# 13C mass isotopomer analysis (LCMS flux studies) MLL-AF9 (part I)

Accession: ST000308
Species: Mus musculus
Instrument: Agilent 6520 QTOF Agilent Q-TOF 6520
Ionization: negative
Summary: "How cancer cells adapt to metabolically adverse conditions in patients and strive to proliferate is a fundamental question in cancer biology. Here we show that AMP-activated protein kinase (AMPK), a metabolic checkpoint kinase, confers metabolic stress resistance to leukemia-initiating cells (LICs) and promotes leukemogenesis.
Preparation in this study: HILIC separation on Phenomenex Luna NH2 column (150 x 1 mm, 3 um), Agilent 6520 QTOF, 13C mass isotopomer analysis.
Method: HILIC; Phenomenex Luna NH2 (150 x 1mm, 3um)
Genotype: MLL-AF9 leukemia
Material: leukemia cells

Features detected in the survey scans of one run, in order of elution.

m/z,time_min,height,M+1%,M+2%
796.521,11.07,2.4e3,-,-
777.410,11.07,1.4e3,72,-
757.915,11.09,3.3e3,75,-
777.403,11.09,1.6e3,67,-
94.924,11.11,5.1e3,-,-
877.446,11.11,2.1e3,-,-
558.593,11.11,1.5e3,-,-
215.032,11.11,1.2e3,-,-
446.669,11.12,2.0e3,-,-
776.905,11.14,2.8e3,-,-
305.021,11.14,2.2e3,-,-
285.099,11.14,1.7e3,-,-
386.714,11.14,1.5e3,-,-
444.672,11.16,2.8e3,-,-
560.590,11.16,2.3e3,-,-
324.761,11.16,2.0e3,-,-
562.587,11.16,1.7e3,-,-
150.885,11.17,4.3e3,-,-
502.631,11.17,3.0e3,-,-
210.841,11.17,2.8e3,-,-
504.628,11.17,2.1e3,-,-
208.844,11.17,2.1e3,-,-
384.717,11.17,1.7e3,-,-
329.095,11.17,1.2e3,-,-
326.758,11.19,3.4e3,-,-
877.945,11.19,1.8e3,113,-
330.752,11.19,1.4e3,-,-
350.107,11.21,2.4e3,-,-
500.634,11.21,2.3e3,-,-
142.020,11.22,2.6e3,-,-
314.904,11.22,1.9e3,-,-
440.680,11.24,1.3e3,-,-
859.455,11.24,1.3e3,86,-
442.675,11.26,2.9e3,-,-
235.179,11.26,1.6e3,-,-
152.935,11.26,1.3e3,-,-
299.024,11.26,1.3e3,-,-
272.793,11.27,3.3e3,-,-
217.001,11.27,1.3e3,-,-
772.510,11.29,1.3e3,-,-
